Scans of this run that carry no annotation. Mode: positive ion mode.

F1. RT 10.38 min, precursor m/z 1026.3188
(167.0537, 12)
(299.0616, 20)
(355.0692, 19)
(371.1006, 16)
(429.0831, 14)
(467.0999, 27)
(507.0929, 27)
(508.0934, 17)
(541.1191, 100)
(542.1193, 41)
(543.1214, 35)
(615.1407, 26)
(616.1368, 14)
(1022.2155, 14)

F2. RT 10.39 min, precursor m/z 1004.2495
(299.0614, 43)
(301.0600, 21)
(355.0690, 87)
(356.0696, 65)
(357.0676, 74)
(359.0275, 47)
(360.0278, 23)
(361.0264, 30)
(371.1004, 43)
(372.1031, 29)
(373.0970, 33)
(429.0882, 32)
(431.0860, 31)
(1004.2443, 100)

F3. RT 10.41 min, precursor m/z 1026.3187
(239.0968, 21)
(299.0588, 24)
(355.0668, 48)
(356.0695, 20)
(359.0309, 22)
(371.0991, 29)
(467.1024, 39)
(507.0909, 29)
(541.1195, 100)
(542.1209, 58)
(543.1194, 54)
(615.1389, 25)
(616.1437, 23)
(617.1373, 19)

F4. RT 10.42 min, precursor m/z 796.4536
(294.9051, 100)
(295.9064, 25)
(296.9021, 17)
(312.9203, 25)
(336.9553, 36)
(337.9505, 11)
(354.9631, 49)
(355.9630, 10)
(378.9994, 32)
(379.9963, 10)
(397.0093, 26)
(398.0085, 10)
(421.0486, 12)
(439.0599, 29)

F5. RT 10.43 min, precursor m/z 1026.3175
(299.0627, 25)
(355.0714, 40)
(356.0691, 13)
(371.1022, 16)
(445.1190, 12)
(467.1070, 29)
(469.1077, 15)
(507.0919, 27)
(541.1202, 100)
(542.1256, 62)
(543.1204, 24)
(615.1439, 26)
(616.1587, 12)
(617.1450, 19)

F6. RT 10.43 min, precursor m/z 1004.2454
(299.0606, 54)
(355.0678, 100)
(356.0701, 58)
(357.0674, 71)
(358.0677, 25)
(359.0273, 47)
(360.0260, 29)
(361.0254, 32)
(371.0991, 38)
(372.1021, 28)
(373.0965, 36)
(429.0877, 28)
(431.0865, 26)
(1004.2405, 88)

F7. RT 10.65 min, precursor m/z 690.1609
(167.0550, 30)
(225.0431, 33)
(227.0410, 29)
(239.0939, 36)
(240.0953, 27)
(241.0920, 33)
(301.0589, 27)
(357.0673, 31)
(359.0282, 33)
(360.0286, 50)
(361.0258, 100)
(362.0254, 45)
(432.0858, 29)
(690.1559, 72)

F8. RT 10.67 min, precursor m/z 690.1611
(167.0555, 41)
(225.0434, 37)
(239.0949, 45)
(240.0960, 29)
(241.0928, 39)
(357.0665, 39)
(358.0682, 32)
(359.0268, 49)
(360.0294, 54)
(361.0262, 100)
(362.0259, 46)
(431.0856, 35)
(432.0858, 30)
(690.1599, 79)

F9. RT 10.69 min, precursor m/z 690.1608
(167.0553, 33)
(225.0441, 39)
(239.0944, 55)
(240.0945, 34)
(241.0909, 32)
(357.0673, 49)
(358.0670, 33)
(359.0310, 41)
(360.0279, 56)
(361.0257, 100)
(362.0266, 56)
(431.0880, 39)
(432.0876, 30)
(690.1601, 78)

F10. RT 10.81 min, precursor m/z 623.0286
(209.9494, 8)
(228.1812, 7)
(257.1501, 7)
(287.9467, 7)
(413.2278, 7)
(475.9818, 8)
(477.9791, 6)
(479.2344, 6)
(540.0045, 46)
(541.0202, 6)
(559.0334, 6)
(619.3766, 8)
(621.4408, 12)
(623.0297, 100)

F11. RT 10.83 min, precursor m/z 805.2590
(237.0787, 100)
(238.0804, 22)
(239.0786, 10)
(311.0980, 7)

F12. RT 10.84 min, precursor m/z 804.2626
(237.0787, 100)
(238.0801, 18)
(239.0766, 10)
(311.0994, 6)

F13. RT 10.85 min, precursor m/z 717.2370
(237.0796, 100)
(238.0815, 23)
(239.0760, 23)
(311.0941, 7)

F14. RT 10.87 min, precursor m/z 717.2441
(237.0788, 100)
(238.0797, 27)
(239.0770, 23)
(240.0927, 4)
(311.0957, 6)

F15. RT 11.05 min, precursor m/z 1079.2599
(299.0590, 50)
(300.0623, 28)
(355.0702, 100)
(356.0711, 48)
(357.0677, 64)
(358.0663, 35)
(359.0333, 33)
(361.0226, 29)
(371.1012, 34)
(372.0981, 33)
(373.0977, 38)
(431.0809, 34)
(1077.2535, 68)
(1079.2611, 82)

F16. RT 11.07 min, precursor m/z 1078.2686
(299.0609, 62)
(301.0585, 27)
(355.0695, 100)
(356.0705, 74)
(357.0675, 73)
(359.0287, 57)
(360.0276, 32)
(371.1009, 52)
(372.1010, 39)
(373.0934, 44)
(429.0867, 34)
(430.0904, 30)
(431.0862, 28)
(1078.2604, 46)

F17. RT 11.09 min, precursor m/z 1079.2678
(299.0637, 54)
(355.0698, 93)
(356.0704, 62)
(357.0703, 92)
(358.0691, 36)
(361.0264, 33)
(371.0974, 41)
(372.1017, 41)
(373.0958, 46)
(429.0870, 40)
(430.0890, 33)
(431.0855, 40)
(1077.2659, 76)
(1079.2622, 100)

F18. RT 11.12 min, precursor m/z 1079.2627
(299.0618, 47)
(355.0685, 100)
(356.0699, 70)
(357.0682, 89)
(358.0679, 32)
(360.0281, 41)
(361.0255, 36)
(371.1016, 66)
(373.0983, 52)
(374.0952, 40)
(430.0875, 31)
(431.0903, 47)
(1077.2684, 89)
(1079.2585, 70)

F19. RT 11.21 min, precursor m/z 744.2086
(167.0535, 48)
(195.0013, 13)
(221.0837, 14)
(225.0432, 23)
(239.0959, 41)
(281.0501, 13)
(299.0611, 100)
(300.0649, 25)
(301.0555, 16)
(355.0684, 30)
(359.0284, 77)
(361.0403, 27)
(415.0318, 19)
(429.0927, 18)

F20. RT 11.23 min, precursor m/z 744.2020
(167.0547, 34)
(169.0527, 9)
(195.0035, 13)
(225.0411, 18)
(239.0950, 31)
(281.0530, 11)
(299.0616, 100)
(300.0573, 14)
(344.9761, 15)
(356.0807, 9)
(359.0298, 31)
(361.0219, 12)
(415.0375, 17)
(429.0932, 13)

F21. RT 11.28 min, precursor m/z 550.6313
(100.1134, 8)
(292.9149, 5)
(301.1307, 5)
(307.1829, 6)
(336.1836, 6)
(489.3053, 5)
(547.3424, 5)
(548.3638, 5)
(550.6272, 100)

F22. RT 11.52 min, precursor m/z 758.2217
(167.0554, 38)
(225.0433, 27)
(239.0950, 44)
(281.0511, 13)
(299.0616, 100)
(300.0618, 25)
(301.0591, 13)
(344.9765, 12)
(355.0700, 28)
(359.0286, 58)
(360.0285, 19)
(415.0366, 29)
(429.0886, 18)
(503.1072, 13)

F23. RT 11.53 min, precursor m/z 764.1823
(167.0559, 65)
(225.0420, 36)
(239.0941, 56)
(241.0922, 39)
(299.0605, 100)
(300.0628, 77)
(301.0589, 99)
(302.0594, 34)
(357.0672, 33)
(359.0280, 55)
(360.0271, 40)
(361.0269, 64)
(417.0336, 42)
(764.1757, 68)

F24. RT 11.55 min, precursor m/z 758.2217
(149.0451, 12)
(167.0556, 39)
(225.0429, 29)
(239.0947, 44)
(281.0512, 16)
(299.0620, 100)
(300.0625, 26)
(301.0604, 13)
(355.0698, 28)
(359.0282, 55)
(360.0290, 17)
(415.0363, 27)
(429.0889, 19)
(503.1078, 13)

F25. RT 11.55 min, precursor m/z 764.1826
(167.0560, 66)
(225.0437, 29)
(239.0949, 63)
(299.0618, 100)
(300.0640, 67)
(301.0598, 94)
(302.0609, 32)
(357.0685, 34)
(359.0293, 38)
(360.0298, 43)
(361.0281, 55)
(362.0274, 30)
(417.0355, 32)
(764.1819, 57)

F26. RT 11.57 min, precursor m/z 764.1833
(167.0550, 72)
(225.0430, 41)
(239.0951, 57)
(241.0928, 38)
(299.0609, 100)
(300.0621, 74)
(301.0599, 78)
(302.0598, 33)
(357.0693, 31)
(359.0278, 35)
(360.0268, 42)
(361.0263, 68)
(362.0256, 31)
(764.1769, 56)

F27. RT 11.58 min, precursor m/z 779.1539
(207.0347, 6)
(225.0574, 5)
(230.9936, 7)
(779.1489, 100)

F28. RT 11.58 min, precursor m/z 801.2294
(167.0554, 37)
(225.0409, 16)
(239.0951, 37)
(281.0523, 14)
(299.0612, 100)
(300.0626, 29)
(301.0629, 17)
(344.9781, 16)
(355.0713, 24)
(359.0293, 58)
(360.0308, 19)
(415.0383, 25)
(416.0407, 14)
(429.0913, 11)

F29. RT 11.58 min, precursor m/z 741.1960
(167.0569, 38)
(225.0404, 27)
(239.0941, 35)
(240.0984, 10)
(281.0536, 14)
(285.0049, 13)
(299.0618, 100)
(300.0624, 16)
(301.0606, 10)
(341.0167, 10)
(355.0721, 15)
(359.0305, 41)
(360.0321, 13)
(415.0370, 20)

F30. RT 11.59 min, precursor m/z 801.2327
(167.0559, 36)
(225.0417, 23)
(239.0960, 39)
(240.0941, 13)
(281.0534, 13)
(299.0619, 100)
(300.0608, 25)
(301.0589, 20)
(355.0666, 24)
(359.0257, 41)
(360.0288, 16)
(361.0298, 12)
(415.0385, 27)
(429.0883, 18)

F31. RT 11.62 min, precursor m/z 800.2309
(167.0556, 42)
(225.0430, 13)
(239.0960, 35)
(281.0511, 10)
(299.0598, 100)
(300.0602, 29)
(301.0599, 18)
(344.9748, 10)
(355.0652, 20)
(359.0258, 47)
(360.0334, 13)
(415.0348, 14)
(429.0869, 10)
(503.1082, 9)

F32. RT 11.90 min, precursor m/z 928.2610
(299.0634, 38)
(300.0656, 41)
(301.0585, 36)
(355.0692, 83)
(356.0689, 94)
(357.0661, 100)
(358.0676, 32)
(359.0283, 53)
(360.0293, 46)
(361.0237, 41)
(371.1025, 40)
(372.1017, 30)
(373.0945, 32)
(431.0870, 30)

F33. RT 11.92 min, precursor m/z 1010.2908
(223.0639, 22)
(237.0780, 65)
(238.0804, 14)
(239.0948, 12)
(285.0082, 13)
(299.0602, 51)
(355.0693, 100)
(356.0719, 21)
(359.0293, 67)
(371.1001, 48)
(372.1010, 14)
(415.0338, 14)
(429.0941, 32)
(445.1187, 13)

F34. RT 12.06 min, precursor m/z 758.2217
(167.0533, 34)
(184.0712, 10)
(225.0424, 18)
(239.0958, 26)
(281.0482, 14)
(299.0623, 100)
(300.0615, 28)
(301.0574, 14)
(355.0678, 39)
(359.0267, 35)
(360.0237, 11)
(361.0203, 12)
(415.0363, 27)
(429.0875, 27)

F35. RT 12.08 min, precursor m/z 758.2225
(167.0546, 64)
(225.0411, 44)
(239.0932, 35)
(240.0934, 23)
(281.0540, 20)
(299.0617, 100)
(300.0612, 30)
(301.0576, 17)
(355.0663, 40)
(359.0262, 54)
(360.0281, 22)
(415.0344, 24)
(417.0319, 18)
(429.0876, 29)

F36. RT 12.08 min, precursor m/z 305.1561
(150.0669, 6)
(175.0371, 6)
(220.1011, 6)
(246.9075, 5)
(253.9099, 5)
(305.1573, 100)

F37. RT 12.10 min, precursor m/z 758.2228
(167.0551, 28)
(221.0849, 13)
(225.0441, 37)
(239.0932, 39)
(299.0617, 100)
(300.0609, 32)
(301.0553, 20)
(344.9788, 18)
(355.0722, 25)
(359.0290, 35)
(360.0294, 25)
(415.0353, 29)
(429.0890, 21)
(503.1041, 13)

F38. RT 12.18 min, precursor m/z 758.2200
(167.0558, 50)
(184.0714, 19)
(225.0431, 26)
(239.0945, 50)
(281.0507, 14)
(299.0616, 100)
(300.0618, 26)
(344.9716, 13)
(355.0681, 34)
(359.0267, 47)
(360.0299, 17)
(415.0360, 26)
(429.0895, 20)
(430.0923, 13)

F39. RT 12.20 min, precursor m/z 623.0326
(331.9537, 9)
(351.9603, 11)
(393.9721, 21)
(395.9650, 7)
(413.9786, 13)
(415.9726, 13)
(455.9883, 14)
(457.9810, 10)
(475.9960, 22)
(477.9922, 31)
(540.0069, 84)
(541.0106, 11)
(558.0172, 31)
(623.0334, 100)

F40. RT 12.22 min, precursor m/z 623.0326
(309.9492, 9)
(331.9569, 14)
(351.9607, 11)
(373.9656, 9)
(393.9673, 19)
(413.9765, 18)
(415.9735, 14)
(455.9881, 23)
(457.9820, 16)
(475.9938, 19)
(477.9890, 44)
(540.0056, 98)
(558.0147, 34)
(623.0311, 100)

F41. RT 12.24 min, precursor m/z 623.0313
(226.9496, 13)
(289.9414, 12)
(331.9526, 13)
(393.9688, 30)
(413.9801, 13)
(415.9751, 24)
(455.9868, 16)
(457.9821, 11)
(475.9956, 24)
(477.9914, 30)
(540.0074, 100)
(541.0091, 14)
(558.0175, 31)
(623.0328, 88)

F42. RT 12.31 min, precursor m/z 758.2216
(167.0555, 48)
(184.0741, 13)
(225.0435, 37)
(239.0944, 49)
(299.0623, 100)
(300.0619, 30)
(301.0605, 16)
(344.9775, 12)
(355.0703, 28)
(359.0292, 64)
(360.0280, 19)
(415.0365, 35)
(429.0887, 21)
(430.0891, 12)

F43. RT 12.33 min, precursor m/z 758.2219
(167.0558, 42)
(225.0439, 28)
(239.0953, 55)
(281.0520, 13)
(299.0620, 100)
(300.0623, 31)
(301.0598, 15)
(344.9774, 12)
(355.0697, 31)
(359.0295, 68)
(360.0292, 19)
(361.0273, 13)
(415.0380, 29)
(429.0892, 20)

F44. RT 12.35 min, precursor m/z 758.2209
(149.0449, 11)
(167.0551, 39)
(225.0427, 26)
(239.0946, 44)
(281.0479, 12)
(299.0616, 100)
(300.0641, 22)
(301.0605, 16)
(355.0699, 28)
(359.0287, 64)
(360.0284, 15)
(415.0365, 25)
(429.0897, 18)
(503.1071, 12)

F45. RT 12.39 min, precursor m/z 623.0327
(289.9452, 7)
(331.9555, 14)
(351.9618, 8)
(393.9737, 25)
(413.9780, 15)
(415.9713, 12)
(455.9877, 18)
(457.9828, 8)
(475.9917, 22)
(477.9883, 37)
(540.0067, 100)
(541.0082, 8)
(558.0222, 29)
(623.0317, 100)

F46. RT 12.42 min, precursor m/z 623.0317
(289.9442, 8)
(329.9613, 7)
(331.9554, 11)
(351.9591, 11)
(393.9714, 26)
(413.9780, 18)
(415.9728, 13)
(455.9858, 17)
(475.9937, 22)
(477.9896, 37)
(540.0065, 100)
(541.0070, 11)
(558.0200, 34)
(623.0327, 85)

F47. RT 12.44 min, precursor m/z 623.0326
(289.9442, 8)
(331.9540, 16)
(351.9604, 12)
(393.9714, 27)
(413.9773, 17)
(415.9734, 18)
(455.9883, 21)
(457.9853, 6)
(475.9927, 26)
(477.9903, 43)
(540.0060, 100)
(541.0087, 13)
(558.0178, 37)
(623.0328, 89)

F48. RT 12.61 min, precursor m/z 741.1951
(167.0551, 30)
(225.0445, 23)
(239.0952, 27)
(281.0512, 12)
(285.0101, 11)
(299.0606, 100)
(300.0667, 23)
(301.0587, 12)
(344.9764, 18)
(355.0735, 13)
(359.0287, 47)
(360.0251, 11)
(361.0245, 9)
(415.0381, 18)

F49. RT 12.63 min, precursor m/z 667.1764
(167.0547, 9)
(225.0406, 8)
(239.0963, 7)
(299.0605, 4)
(355.0677, 4)
(359.0295, 24)
(360.0309, 6)
(540.0048, 6)
(622.0287, 100)
(623.0316, 16)

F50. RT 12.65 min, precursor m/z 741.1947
(149.0445, 11)
(167.0560, 47)
(225.0417, 20)
(239.0933, 33)
(281.0515, 14)
(299.0611, 100)
(300.0598, 26)
(301.0590, 15)
(344.9776, 12)
(355.0669, 14)
(359.0268, 59)
(360.0295, 21)
(415.0403, 16)
(622.0323, 10)

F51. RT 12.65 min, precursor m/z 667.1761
(167.0551, 15)
(225.0404, 7)
(239.0951, 10)
(285.0091, 4)
(299.0589, 5)
(343.0075, 4)
(359.0271, 30)
(360.0268, 5)
(540.0148, 4)
(622.0275, 100)
(623.0290, 15)

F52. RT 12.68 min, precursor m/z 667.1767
(167.0568, 11)
(225.0439, 9)
(239.0976, 7)
(285.0091, 8)
(299.0652, 6)
(341.0167, 5)
(355.0703, 8)
(359.0291, 29)
(360.0277, 10)
(540.0081, 7)
(558.0109, 4)
(622.0293, 100)
(623.0351, 14)

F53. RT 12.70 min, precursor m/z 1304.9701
(622.0316, 29)
(683.9519, 22)
(685.9534, 9)
(701.9650, 100)
(702.9532, 17)
(703.9550, 65)
(704.9653, 15)
(705.9897, 10)
(711.9870, 11)
(713.9468, 8)
(724.9780, 12)
(994.5452, 10)
(1106.0865, 8)
(1282.3767, 9)

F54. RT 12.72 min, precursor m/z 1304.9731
(622.0296, 23)
(623.0347, 8)
(683.9598, 19)
(685.9476, 10)
(701.9623, 100)
(702.9498, 11)
(702.9709, 13)
(703.9625, 39)
(704.9532, 7)
(711.9563, 8)
(713.9662, 6)
(724.9781, 13)
(791.1224, 8)
(1304.9607, 25)

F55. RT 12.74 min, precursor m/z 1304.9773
(622.0240, 14)
(683.9479, 22)
(685.9238, 7)
(701.9595, 100)
(702.9684, 20)
(703.9606, 62)
(704.9598, 12)
(711.9541, 14)
(713.9437, 10)
(724.9622, 7)
(945.0188, 7)
(1138.1516, 6)
(1143.6711, 7)
(1304.9673, 26)

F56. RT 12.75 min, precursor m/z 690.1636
(167.0539, 44)
(225.0411, 40)
(239.0948, 38)
(241.0977, 37)
(301.0559, 46)
(343.0179, 22)
(359.0270, 35)
(360.0319, 29)
(361.0237, 100)
(362.0280, 66)
(540.0072, 67)
(602.0244, 88)
(622.0250, 27)
(690.1619, 99)

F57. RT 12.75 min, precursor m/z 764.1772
(167.0530, 37)
(239.0963, 53)
(299.0627, 77)
(300.0604, 57)
(301.0617, 73)
(302.0603, 38)
(357.0652, 36)
(360.0274, 37)
(361.0254, 56)
(602.0320, 41)
(677.9737, 37)
(695.9640, 43)
(739.9644, 38)
(764.1780, 100)

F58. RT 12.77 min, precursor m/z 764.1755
(167.0572, 52)
(299.0610, 69)
(300.0655, 43)
(301.0585, 94)
(357.0652, 35)
(360.0281, 33)
(361.0271, 66)
(417.0362, 36)
(602.0212, 39)
(677.9696, 43)
(695.9706, 79)
(721.9460, 58)
(739.9600, 35)
(764.1791, 100)

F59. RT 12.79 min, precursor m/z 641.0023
(153.9376, 12)
(237.0777, 40)
(328.8370, 12)
(374.8105, 14)
(395.9661, 16)
(402.8848, 17)
(467.1643, 12)
(497.1904, 13)
(505.4376, 18)
(511.7286, 12)
(559.2352, 12)
(602.0161, 100)
(622.0373, 17)
(641.0070, 28)

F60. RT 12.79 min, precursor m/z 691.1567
(229.0301, 9)
(239.0982, 11)
(359.0297, 8)
(361.0234, 13)
(362.0260, 9)
(363.0240, 9)
(476.0059, 9)
(519.9973, 10)
(540.0034, 40)
(582.0206, 17)
(602.0212, 36)
(650.0021, 9)
(689.1544, 100)
(691.1583, 60)

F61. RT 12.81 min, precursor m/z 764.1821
(167.0547, 99)
(225.0419, 50)
(239.0910, 44)
(299.0602, 73)
(300.0634, 49)
(301.0590, 100)
(357.0663, 39)
(359.0294, 37)
(361.0259, 68)
(417.0323, 40)
(602.0181, 47)
(677.9634, 51)
(695.9695, 74)
(764.1775, 93)

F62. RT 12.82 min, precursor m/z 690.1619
(167.0537, 40)
(225.0404, 48)
(239.0947, 54)
(240.0973, 26)
(301.0542, 26)
(357.0663, 43)
(359.0256, 36)
(360.0302, 33)
(361.0284, 54)
(362.0244, 27)
(477.9859, 26)
(540.0040, 66)
(602.0218, 100)
(690.1658, 99)

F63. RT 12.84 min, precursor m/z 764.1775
(239.0941, 49)
(299.0607, 99)
(300.0601, 48)
(301.0595, 48)
(359.0294, 43)
(360.0268, 31)
(361.0282, 52)
(417.0384, 25)
(602.0259, 33)
(677.9597, 65)
(695.9753, 100)
(721.9605, 45)
(739.9706, 57)
(764.1767, 73)

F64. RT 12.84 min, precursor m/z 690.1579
(239.0991, 30)
(285.0075, 21)
(357.0697, 35)
(359.0308, 34)
(360.0303, 47)
(361.0247, 64)
(362.0217, 46)
(363.0226, 38)
(520.0007, 21)
(540.0064, 73)
(582.0222, 25)
(602.0187, 53)
(639.9778, 24)
(690.1603, 100)

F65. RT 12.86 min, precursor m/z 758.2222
(167.0547, 39)
(225.0439, 27)
(239.0949, 44)
(281.0526, 13)
(299.0616, 100)
(300.0621, 22)
(301.0599, 18)
(355.0699, 24)
(359.0278, 64)
(360.0291, 18)
(361.0256, 13)
(415.0361, 28)
(429.0871, 19)
(503.1087, 11)

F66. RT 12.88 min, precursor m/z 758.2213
(167.0551, 41)
(225.0418, 32)
(239.0950, 38)
(281.0516, 13)
(299.0609, 100)
(300.0622, 30)
(301.0596, 15)
(344.9744, 14)
(355.0702, 26)
(359.0277, 56)
(360.0280, 16)
(415.0359, 27)
(429.0869, 14)
(503.1091, 13)

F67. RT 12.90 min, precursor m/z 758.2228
(167.0550, 35)
(225.0430, 33)
(239.0947, 38)
(281.0506, 14)
(299.0624, 100)
(300.0616, 25)
(301.0606, 9)
(344.9790, 11)
(355.0714, 28)
(359.0283, 41)
(360.0287, 13)
(415.0379, 23)
(429.0915, 19)
(503.1094, 10)

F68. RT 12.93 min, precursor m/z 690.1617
(169.0507, 30)
(227.0386, 34)
(239.0928, 46)
(241.0896, 37)
(359.0323, 39)
(361.0264, 93)
(363.0217, 40)
(432.0884, 43)
(519.9964, 35)
(540.0032, 67)
(582.0149, 36)
(602.0232, 100)
(622.0222, 40)
(690.1545, 79)

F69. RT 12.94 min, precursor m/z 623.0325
(289.9423, 6)
(331.9521, 12)
(351.9595, 10)
(393.9695, 22)
(413.9757, 16)
(415.9724, 13)
(455.9862, 21)
(475.9922, 25)
(477.9886, 43)
(478.9854, 6)
(540.0043, 100)
(541.0051, 11)
(558.0142, 33)
(623.0288, 93)

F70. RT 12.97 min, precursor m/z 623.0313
(289.9431, 7)
(331.9546, 11)
(351.9614, 8)
(393.9707, 21)
(413.9778, 15)
(415.9712, 12)
(455.9870, 21)
(457.9842, 7)
(475.9926, 26)
(477.9894, 40)
(540.0059, 100)
(541.0088, 13)
(558.0179, 33)
(623.0323, 91)

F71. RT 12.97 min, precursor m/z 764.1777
(167.0558, 36)
(168.0550, 41)
(225.0457, 56)
(299.0619, 94)
(300.0609, 75)
(301.0599, 76)
(357.0691, 43)
(359.0271, 42)
(361.0240, 61)
(677.9599, 58)
(695.9772, 76)
(721.9549, 65)
(739.9671, 42)
(764.1790, 100)

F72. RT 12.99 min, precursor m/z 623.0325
(289.9436, 8)
(331.9538, 13)
(351.9610, 10)
(393.9703, 24)
(413.9773, 14)
(415.9718, 14)
(455.9864, 20)
(457.9828, 6)
(475.9935, 23)
(477.9884, 37)
(540.0056, 100)
(541.0074, 13)
(558.0170, 33)
(623.0305, 86)

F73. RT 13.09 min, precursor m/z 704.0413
(267.0044, 7)
(283.0413, 7)
(299.0542, 15)
(323.0039, 6)
(359.0321, 9)
(441.0300, 7)
(506.8384, 7)
(602.0196, 27)
(622.0119, 9)
(623.0487, 7)
(644.0153, 100)
(645.0177, 27)
(657.9849, 7)
(677.9759, 7)

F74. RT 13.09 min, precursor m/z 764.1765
(167.0569, 49)
(239.0933, 44)
(241.0905, 35)
(299.0623, 100)
(300.0622, 34)
(301.0588, 62)
(359.0307, 31)
(360.0321, 35)
(361.0236, 41)
(362.0291, 29)
(677.9670, 74)
(695.9738, 56)
(721.9495, 56)
(764.1788, 81)

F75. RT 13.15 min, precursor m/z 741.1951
(167.0558, 54)
(221.0820, 11)
(225.0451, 28)
(239.0943, 51)
(281.0511, 15)
(299.0629, 100)
(300.0638, 25)
(341.0154, 11)
(344.9773, 16)
(355.0732, 14)
(359.0279, 65)
(360.0288, 21)
(361.0314, 11)
(415.0355, 12)

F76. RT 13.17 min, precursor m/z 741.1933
(149.0467, 9)
(167.0554, 62)
(221.0837, 11)
(225.0432, 26)
(239.0940, 38)
(281.0508, 14)
(285.0056, 10)
(299.0615, 100)
(300.0645, 17)
(301.0598, 13)
(344.9762, 25)
(359.0289, 59)
(415.0342, 11)
(429.0876, 11)

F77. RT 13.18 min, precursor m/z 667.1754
(167.0564, 21)
(225.0432, 16)
(239.0948, 14)
(285.0089, 16)
(299.0605, 6)
(341.0217, 7)
(355.0703, 10)
(359.0280, 50)
(360.0339, 13)
(361.0266, 7)
(429.0943, 15)
(540.0062, 11)
(622.0289, 100)
(623.0309, 31)

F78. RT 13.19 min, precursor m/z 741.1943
(167.0558, 63)
(225.0423, 41)
(239.0943, 53)
(281.0522, 21)
(299.0634, 100)
(300.0616, 35)
(301.0567, 14)
(344.9753, 17)
(355.0686, 19)
(359.0268, 63)
(360.0317, 23)
(361.0259, 17)
(415.0383, 23)
(622.0373, 16)

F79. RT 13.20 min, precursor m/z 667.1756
(167.0565, 13)
(225.0413, 20)
(239.0964, 18)
(285.0101, 12)
(299.0594, 14)
(300.0605, 8)
(355.0736, 8)
(359.0283, 49)
(360.0294, 14)
(361.0284, 10)
(475.0106, 6)
(540.0068, 8)
(622.0297, 100)
(623.0278, 10)

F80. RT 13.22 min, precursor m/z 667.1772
(167.0560, 25)
(225.0424, 28)
(239.0946, 24)
(285.0154, 9)
(299.0592, 14)
(341.0159, 10)
(343.0022, 8)
(355.0707, 15)
(359.0292, 63)
(360.0318, 18)
(361.0240, 9)
(540.0059, 18)
(622.0297, 100)
(623.0324, 14)

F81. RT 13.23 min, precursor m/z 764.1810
(167.0566, 31)
(225.0406, 34)
(239.0946, 73)
(240.0939, 31)
(299.0639, 76)
(300.0618, 41)
(301.0573, 100)
(302.0587, 39)
(355.0718, 28)
(359.0263, 64)
(677.9696, 52)
(695.9735, 67)
(739.9584, 43)
(764.1739, 98)

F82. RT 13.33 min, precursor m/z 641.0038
(225.0444, 11)
(232.9751, 11)
(337.8969, 13)
(577.1337, 13)
(582.0206, 11)
(602.0296, 100)
(603.0170, 23)
(623.0345, 16)
(624.1390, 12)
(641.0043, 20)

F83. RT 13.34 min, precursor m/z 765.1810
(167.0554, 15)
(240.0994, 14)
(241.0913, 16)
(299.0603, 12)
(301.0541, 17)
(304.0520, 14)
(361.0259, 22)
(602.0198, 17)
(677.9689, 27)
(695.9703, 27)
(721.9472, 15)
(739.9737, 13)
(763.1711, 100)
(765.1797, 31)

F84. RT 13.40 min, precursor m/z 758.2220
(149.0446, 12)
(167.0553, 38)
(225.0422, 23)
(239.0941, 46)
(281.0491, 12)
(285.0071, 11)
(299.0609, 100)
(300.0614, 24)
(355.0728, 26)
(359.0271, 58)
(360.0295, 12)
(415.0354, 31)
(416.0357, 16)
(429.0886, 25)

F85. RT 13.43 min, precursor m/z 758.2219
(167.0555, 52)
(225.0422, 34)
(239.0953, 50)
(240.0963, 16)
(281.0520, 16)
(299.0617, 100)
(301.0576, 14)
(344.9807, 12)
(355.0715, 38)
(359.0298, 64)
(360.0284, 24)
(415.0365, 34)
(429.0921, 16)
(503.1079, 12)

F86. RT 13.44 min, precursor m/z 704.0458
(282.9020, 6)
(300.0523, 9)
(331.2068, 6)
(361.3813, 7)
(585.9759, 6)
(602.0237, 23)
(607.6782, 6)
(644.0035, 100)
(645.0208, 13)
(646.0166, 5)
(686.0032, 7)
(698.1802, 6)

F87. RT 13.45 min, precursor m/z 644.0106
(299.0593, 6)
(317.7976, 6)
(342.0071, 5)
(352.9689, 6)
(373.9604, 6)
(439.8190, 5)
(510.1172, 6)
(512.9112, 7)
(540.0021, 7)
(602.0214, 17)
(603.0275, 7)
(621.7001, 5)
(639.9838, 6)
(644.0089, 100)

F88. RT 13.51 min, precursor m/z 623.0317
(289.9422, 6)
(331.9526, 12)
(351.9610, 10)
(393.9706, 23)
(413.9785, 17)
(415.9727, 17)
(455.9879, 20)
(457.9841, 7)
(475.9932, 23)
(477.9893, 40)
(540.0063, 100)
(541.0121, 12)
(558.0172, 35)
(623.0316, 95)

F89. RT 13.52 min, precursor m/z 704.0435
(225.0467, 5)
(299.0562, 9)
(300.0550, 5)
(320.9625, 5)
(357.0628, 8)
(475.0053, 5)
(517.0627, 5)
(535.2420, 5)
(582.2592, 6)
(602.0294, 18)
(603.0129, 5)
(623.0571, 10)
(644.0114, 100)
(645.0278, 6)

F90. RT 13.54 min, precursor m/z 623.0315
(289.9442, 7)
(331.9528, 10)
(351.9603, 8)
(393.9693, 22)
(413.9776, 15)
(415.9732, 16)
(455.9876, 19)
(457.9817, 6)
(475.9934, 22)
(477.9890, 41)
(540.0057, 100)
(541.0085, 11)
(558.0179, 36)
(623.0322, 94)

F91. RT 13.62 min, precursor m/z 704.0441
(223.0695, 5)
(281.0889, 5)
(299.0500, 6)
(307.1036, 6)
(356.0055, 5)
(374.1028, 6)
(393.9689, 6)
(411.9885, 5)
(540.0075, 6)
(562.0060, 5)
(602.0216, 16)
(644.0133, 100)
(645.0206, 18)
(687.1385, 6)

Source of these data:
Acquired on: maXis
Study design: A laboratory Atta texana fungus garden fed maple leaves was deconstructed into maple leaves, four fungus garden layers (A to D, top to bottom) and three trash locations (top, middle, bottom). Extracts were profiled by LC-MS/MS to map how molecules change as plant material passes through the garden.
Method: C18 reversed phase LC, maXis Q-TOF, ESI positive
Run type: blank
Title: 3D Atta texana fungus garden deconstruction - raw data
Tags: Atta texana, Fungus-growing Atta texana
MassIVE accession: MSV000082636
